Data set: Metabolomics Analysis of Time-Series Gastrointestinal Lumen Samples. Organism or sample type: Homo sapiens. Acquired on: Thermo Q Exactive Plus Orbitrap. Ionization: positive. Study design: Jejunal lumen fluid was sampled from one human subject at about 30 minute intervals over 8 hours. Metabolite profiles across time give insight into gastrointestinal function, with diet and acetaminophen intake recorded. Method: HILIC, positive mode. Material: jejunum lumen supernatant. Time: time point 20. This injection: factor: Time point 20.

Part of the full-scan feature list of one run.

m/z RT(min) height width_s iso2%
78.5799 8.99 1.7e5 10 -
118.0866 8.99 2.1e6 4 -
102.1280 8.99 2.1e6 7 -
122.0967 8.99 8.3e5 7 -
204.0986 8.99 6.6e5 3 -
493.1968 8.99 6.5e5 7 -
214.0330 8.99 6.5e5 22 -
561.2156 8.99 4.1e5 3 -
475.1783 8.99 2.8e5 4 -
181.0711 8.99 1.6e5 3 -
127.0393 9.00 1.4e6 3 -
90.0916 9.00 6.9e5 8 -
217.1552 9.00 5.6e5 3 -
294.1823 9.00 2.4e5 3 -
367.1112 9.01 9.1e5 11 -
319.1621 9.01 2.9e5 3 -
381.0805 9.02 7.5e5 11 -
530.2097 9.03 5.2e5 4 -
320.1464 9.03 1.8e5 3 -
97.0289 9.03 1.9e6 3 -
88.1123 9.04 5.8e5 13 -
394.1710 9.06 4.1e5 3 -
127.0393 9.06 2.0e6 3 -
116.1073 9.06 1.1e6 5 -
702.2683 9.06 1.1e6 3 -
685.2418 9.06 1.1e6 3 -
91.0392 9.06 1.0e6 3 -
372.1888 9.06 1.0e6 3 -
387.1620 9.06 9.6e5 7 -
109.0288 9.06 5.9e5 4 -
342.1407 9.06 3.6e5 4 -
180.0872 9.06 3.0e5 4 -
667.2310 9.06 2.8e5 3 -
99.0443 9.06 2.7e5 8 -
81.0337 9.06 2.4e5 4 -
738.1530 9.06 2.2e5 8 -
542.1430 9.06 1.7e5 2 -
289.0927 9.06 1.6e5 7 -
345.1776 9.06 1.6e5 1 -
288.2039 9.07 2.0e6 3 -
204.0874 9.07 5.4e5 8 -
260.1979 9.07 4.6e5 3 -
61.0288 9.07 3.3e5 3 -
69.0338 9.07 3.3e5 3 -
506.2987 9.07 3.1e5 4 -
237.0910 9.07 2.9e5 2 -
115.0394 9.07 2.7e5 3 -
547.1998 9.07 2.1e5 3 -
205.0828 9.07 2.0e5 3 -
704.2141 9.07 1.7e5 3 -
304.1791 9.08 2.2e5 2 -
519.2048 9.09 4.4e5 2 -
607.3217 9.09 3.3e5 3 -
74.0849 9.10 2.4e5 14 -
334.1616 9.10 1.8e5 3 -
275.1360 9.11 3.4e5 3 -
74.0939 9.11 1.8e5 4 -
116.1073 9.12 9.1e5 6 -
122.0968 9.12 8.4e5 7 -
297.1178 9.12 3.1e5 3 -
142.0043 9.12 2.3e5 29 -
586.3575 9.12 2.0e5 3 -
475.1784 9.12 1.7e5 3 -
142.1595 9.12 1.7e5 35 -
356.1937 9.13 3.8e5 4 -
433.0939 9.13 3.0e5 6 -
293.6823 9.13 2.2e5 4 -
102.1280 9.14 2.0e6 9 -
249.1087 9.14 5.2e5 3 -
133.0612 9.14 2.5e5 3 -
177.0874 9.15 5.4e5 3 -
90.0916 9.16 8.5e5 9 -
218.1141 9.17 6.5e5 3 -
240.0964 9.17 3.3e5 2 -
248.1247 9.18 3.8e5 3 -
142.0042 9.18 2.1e5 30 -
260.1978 9.19 9.8e5 4 -
103.1233 9.20 2.0e6 3 -
74.1081 9.20 2.1e5 3 -
122.0968 9.21 9.4e5 15 -
114.0917 9.22 6.4e5 43 -
118.0866 9.22 2.3e6 8 -
206.1529 9.22 2.8e5 6 -
530.2093 9.22 1.6e5 4 -
72.0810 9.23 2.0e6 10 -
100.1123 9.23 5.2e5 6 -
228.1968 9.23 1.7e5 15 -
144.1387 9.23 1.7e5 11 -
235.0936 9.23 1.6e5 3 -
204.0987 9.24 5.0e5 3 -
226.0804 9.24 4.3e5 3 -
214.1508 9.24 3.4e5 3 -
249.1089 9.24 6.6e5 3 -
231.0990 9.24 3.5e5 4 -
271.0909 9.24 2.3e5 3 -
207.0982 9.25 7.4e5 4 -
205.0827 9.25 6.9e5 6 -
552.1917 9.25 6.2e5 3 -
229.0805 9.26 2.8e5 4 -
494.8130 9.27 2.2e5 30 -
179.1291 9.27 1.6e5 4 -
102.1280 9.28 2.1e6 13 -
118.0655 9.28 2.0e6 6 -
116.1073 9.28 9.7e5 7 -
535.2891 9.28 8.2e5 3 -
214.1479 9.28 6.8e5 13 -
274.1882 9.28 4.6e5 3 -
139.1234 9.28 1.9e6 14 -
255.1460 9.28 5.4e5 5 -
270.1073 9.28 3.1e5 3 -
144.1387 9.28 1.9e5 19 -
163.0719 9.29 5.2e5 3 -
234.1094 9.29 4.8e5 3 -
248.1248 9.29 4.7e5 3 -
227.0647 9.29 3.6e5 6 -
256.0913 9.29 3.2e5 4 -
185.0540 9.29 2.0e5 3 -
214.1023 9.30 1.0e6 46 -
90.0916 9.30 9.6e5 9 -
187.0718 9.30 2.9e5 4 -
246.1821 9.32 8.7e5 4 -
214.0313 9.32 6.0e5 7 -
440.1080 9.32 2.1e5 4 -
175.1446 9.32 1.2e6 3 -
276.1199 9.32 4.4e5 3 -
204.0986 9.32 3.9e5 3 -
226.0802 9.32 2.6e5 3 -
298.1020 9.32 1.7e5 2 -
214.1500 9.33 4.8e5 3 -
223.0757 9.33 1.7e5 2 -
212.0653 9.34 5.0e5 2 -
189.1352 9.34 1.7e5 3 -
137.0641 9.35 2.0e6 3 -
277.1038 9.35 5.3e5 3 -
190.0829 9.35 3.1e5 3 -
299.0860 9.35 2.6e5 3 -
407.2335 9.35 2.1e5 4 -
281.6594 9.35 1.8e5 4 -
253.1303 9.36 1.2e6 6 -
181.0281 9.36 5.8e5 13 -
214.0353 9.36 5.2e5 6 -
387.1500 9.36 3.1e5 2 -
118.0655 9.36 2.1e6 7 -
388.1825 9.36 1.2e6 3 -
294.1128 9.36 2.7e5 2 -
707.2240 9.36 2.5e5 2 -
365.1677 9.36 2.4e5 3 -
361.1546 9.36 2.1e5 4 -
338.1834 9.37 6.8e5 4 -
274.1881 9.37 6.0e5 4 -
479.1813 9.37 3.1e5 4 -
119.0534 9.37 1.6e5 11 -
88.1123 9.38 6.7e5 4 -
116.1073 9.39 9.2e5 6 -
257.0753 9.39 2.4e5 3 -
431.2247 9.39 2.1e5 2 -
235.0933 9.40 5.5e5 3 -
214.1128 9.40 1.8e5 16 -
77.0388 9.41 1.7e6 6 -
226.0804 9.41 5.1e5 2 -
204.0987 9.41 4.9e5 2 -
163.0719 9.41 4.5e5 3 -
439.1437 9.41 4.3e5 3 -
256.0913 9.42 4.8e5 4 -
284.0863 9.42 3.3e5 3 -
262.1044 9.43 4.9e5 3 -
503.7528 9.43 3.5e5 3 -
102.1280 9.44 2.0e6 9 -
91.0584 9.44 2.4e5 11 -
234.1093 9.44 1.2e6 5 -
88.1123 9.44 6.2e5 10 -
440.2263 9.44 2.0e5 2 -
275.1359 9.45 1.8e6 3 -
297.1179 9.45 9.2e5 2 -
310.1770 9.45 4.8e5 4 -
134.0452 9.45 2.2e5 11 -
246.1822 9.46 6.1e5 3 -
214.1454 9.46 5.5e5 6 -
118.0654 9.47 2.2e6 4 -
360.1511 9.47 2.2e6 3 4
388.1825 9.47 1.8e6 3 -
227.1145 9.47 1.6e6 3 -
90.0916 9.47 1.1e6 10 -
122.0968 9.47 7.6e5 6 -
381.0805 9.47 5.0e5 4 -
397.2387 9.47 3.4e5 3 -
479.1812 9.47 3.1e5 3 -
707.2238 9.47 1.8e5 2 -
221.0773 9.48 2.0e5 2 -
258.1094 9.48 1.8e5 2 -
343.1240 9.48 1.6e5 3 -
276.1198 9.49 8.9e5 3 -
298.1019 9.49 6.3e5 3 -
217.0825 9.50 2.3e5 3 -
310.1143 9.50 1.6e5 9 -
235.0933 9.51 5.7e5 4 -
257.0755 9.51 2.0e5 3 -
260.1519 9.51 1.9e5 16 -
766.3697 9.51 1.9e5 3 -
84.9599 9.51 1.8e5 12 -
234.1093 9.51 8.8e5 2 -
256.0912 9.51 7.1e5 2 -
77.0388 9.52 1.6e6 8 -
193.0825 9.52 8.5e5 2 -
215.0646 9.52 2.8e5 2 -
269.0866 9.52 2.2e5 2 -
74.0855 9.52 1.6e5 5 -
75.1002 9.53 1.0e6 3 -
343.2100 9.53 4.0e5 3 -
205.1557 9.53 2.5e5 5 -
74.0994 9.53 2.0e5 4 -
375.2248 9.53 1.6e5 2 -
283.1022 9.54 8.2e5 2 -
261.1202 9.54 7.6e5 3 -
190.0829 9.54 3.9e5 3 -
212.0654 9.54 3.3e5 3 -
546.2045 9.56 5.3e5 4 -
568.1865 9.56 4.4e5 4 -
220.0936 9.56 3.3e5 3 -
242.0752 9.56 2.9e5 2 -
386.1667 9.56 2.6e5 2 -
272.1726 9.56 1.2e6 3 -
122.0968 9.56 7.9e5 16 -
110.0716 9.56 7.6e5 3 -
160.1024 9.56 6.8e5 4 -
115.1030 9.56 6.7e5 4 -
183.0908 9.56 6.5e5 3 -
178.0593 9.56 4.8e5 3 -
214.9575 9.56 1.8e5 4 -
213.2283 9.56 1.8e5 4 -
205.0727 9.56 1.6e5 3 -
118.0654 9.57 2.3e6 6 -
214.1503 9.57 5.2e5 10 -
214.0359 9.58 5.0e5 6 -
191.0667 9.58 1.8e5 3 -
214.1469 9.59 6.6e5 7 -
83.0606 9.59 7.3e5 13 -
70.0653 9.59 4.0e5 9 -
204.1456 9.59 3.1e5 5 -
158.0929 9.59 3.1e5 7 -
292.1990 9.59 2.4e5 5 -
356.2757 9.60 2.0e6 3 11
176.1165 9.60 1.5e6 7 -
197.1016 9.60 1.2e6 5 16
378.2577 9.60 5.8e5 3 -
116.0709 9.60 4.2e5 7 -
363.3198 9.60 2.7e5 3 -
355.2694 9.60 2.6e5 3 -
257.1252 9.60 2.2e5 6 -
523.3437 9.60 1.8e5 2 -
180.1508 9.60 1.7e5 4 -
371.2137 9.61 1.1e6 3 25
130.0979 9.61 4.6e5 5 -
262.1043 9.61 2.8e5 3 -
514.7631 9.61 1.7e5 2 -
183.1607 9.62 3.0e5 6 -
60.0448 9.63 7.5e5 23 -
219.0838 9.63 2.8e5 5 -
220.0937 9.63 2.4e5 2 -
360.1510 9.63 2.2e5 3 -
246.1821 9.65 3.7e5 3 -
134.1179 9.65 3.3e5 4 -
294.1620 9.65 1.6e5 2 -
102.1280 9.66 2.1e6 7 -
272.1725 9.66 1.4e6 4 -
411.7465 9.66 3.3e5 3 -
247.1045 9.66 2.3e5 2 -
317.1942 9.66 2.2e5 3 -
269.0865 9.66 2.2e5 2 -
244.1664 9.67 1.3e6 3 -
177.1453 9.67 7.3e5 3 -
213.0988 9.67 5.1e5 4 -
118.0654 9.67 2.1e6 8 -
90.0916 9.67 1.5e6 13 -
92.1312 9.67 1.2e6 3 -
129.1026 9.67 1.0e6 3 -
154.1571 9.67 7.7e5 2 -
191.0773 9.67 6.4e5 5 -
183.0908 9.67 4.7e5 7 -
91.1250 9.67 3.2e5 2 -
117.1389 9.67 3.0e5 71 -
137.1528 9.67 2.8e5 2 -
90.1187 9.67 2.4e5 3 -
301.2692 9.67 2.2e5 2 -
315.2023 9.67 1.9e5 5 -
101.1076 9.67 1.7e5 2 -
409.2330 9.67 1.6e5 3 -
293.2191 9.68 3.8e5 2 -
178.0593 9.68 3.2e5 7 -
292.6564 9.68 2.1e5 2 -
118.0834 9.69 5.5e5 1 -
365.1065 9.69 3.2e5 10 -
349.1386 9.69 2.1e5 3 -
77.0387 9.70 1.8e6 9 -
227.1145 9.70 1.3e6 4 -
214.0320 9.70 6.3e5 24 -
143.1547 9.70 3.5e5 83 -
102.1280 9.70 1.7e6 2 -
74.0949 9.70 3.6e5 5 -
374.2156 9.70 2.2e5 2 -
249.0965 9.70 1.6e5 3 -
118.0654 9.72 2.2e6 8 -
117.0995 9.72 2.1e6 3 -
157.0922 9.72 5.2e5 3 -
72.0779 9.72 4.9e5 3 -
133.0976 9.72 3.6e5 3 -
457.7600 9.72 2.2e5 3 -
246.1570 9.73 6.3e5 3 -
285.1203 9.73 3.4e5 3 -
179.0742 9.73 2.2e5 3 -
151.0970 9.73 1.9e5 86 -
221.0774 9.74 2.3e5 5 -
102.1280 9.77 2.1e6 4 -
88.1123 9.77 6.2e5 18 -
100.1123 9.77 5.3e5 15 -
331.1985 9.77 1.6e5 3 -
115.1233 9.77 7.4e5 2 -
218.1505 9.77 4.8e5 6 -
141.9590 9.77 2.2e5 9 -
284.1364 9.78 2.0e5 4 -
122.0968 9.79 6.6e5 3 -
243.1095 9.79 4.1e5 3 -
90.0916 9.80 1.8e6 7 -
77.0386 9.80 1.5e6 2 -
116.1073 9.80 7.9e5 3 -
276.1675 9.80 6.4e5 3 -
292.1036 9.80 2.8e5 2 -
274.0930 9.80 2.2e5 2 -
454.1565 9.80 1.9e5 2 -
226.2174 9.80 1.8e5 32 -
656.2022 9.80 1.8e5 2 -
214.0348 9.81 5.9e5 6 -
522.2044 9.81 5.8e5 3 -
100.1123 9.81 5.4e5 9 -
550.2360 9.81 3.1e5 3 -
140.9961 9.81 1.8e5 6 -
95.0494 9.81 6.5e5 60 -
214.1128 9.81 1.9e5 11 -
116.1074 9.82 7.6e5 3 -
77.0387 9.83 1.7e6 3 -
115.1233 9.83 8.0e5 62 -
122.0967 9.83 6.8e5 2 -
576.3030 9.83 3.3e5 4 -
248.1612 9.83 2.8e5 5 -
83.0606 9.84 6.1e5 41 -
116.9722 9.84 3.3e5 7 -
145.9549 9.84 2.8e5 5 -
213.0987 9.84 1.8e5 4 -
184.9861 9.85 2.0e6 5 35
143.9594 9.85 6.9e5 6 -
139.9883 9.85 5.6e5 5 -
140.9963 9.85 3.9e5 4 -
232.1414 9.85 2.7e5 6 -
161.9700 9.85 2.5e5 5 -
61.0400 9.85 2.4e5 47 -
141.9838 9.85 2.0e5 4 -
98.9616 9.85 1.6e5 6 -
118.0654 9.89 2.0e6 6 -
77.0387 9.90 1.7e6 6 -
204.1348 9.90 6.4e5 3 -
116.1073 9.90 7.9e5 5 -
88.1123 9.90 5.7e5 4 -
243.1095 9.90 2.5e5 4 -
335.0747 9.91 4.3e5 2 -
270.1205 9.91 2.0e5 6 -
214.0317 9.92 6.3e5 10 -
276.1563 9.92 3.4e5 4 -
114.0917 9.93 5.3e5 7 -
494.8130 9.93 2.2e5 25 -
262.1519 9.94 2.0e5 3 -
118.0654 9.94 2.0e6 4 -
60.0448 9.95 6.0e5 3 -
431.2204 9.95 1.7e5 2 -
327.1422 9.95 1.7e5 4 -
137.0640 9.96 2.5e5 7 -
75.1000 9.97 1.2e6 8 -
74.0988 9.97 3.2e5 6 -
234.1453 9.97 2.6e5 4 -
60.0448 9.99 6.1e5 3 -
214.0356 9.99 5.5e5 3 -
214.1504 9.99 4.7e5 7 -
262.1408 10.01 2.9e5 4 -
261.1565 10.01 2.2e5 5 -
214.0301 10.01 5.1e5 6 -
267.0389 10.01 2.0e5 4 -
122.0967 10.03 7.8e5 13 -
245.0571 10.03 5.9e5 4 -
284.9959 10.03 1.7e5 2 -
241.0318 10.03 1.6e6 4 11
263.0140 10.03 4.7e5 3 -
214.1474 10.04 6.6e5 27 -
214.0678 10.04 2.0e5 17 -
214.1160 10.04 1.7e5 3 -
88.1123 10.04 6.0e5 9 -
95.0494 10.04 5.9e5 14 -
100.1123 10.04 5.2e5 24 -
118.0654 10.06 2.1e6 5 -
74.0996 10.06 2.0e5 2 -
74.0989 10.07 2.6e5 5 -
77.0386 10.07 1.8e6 7 -
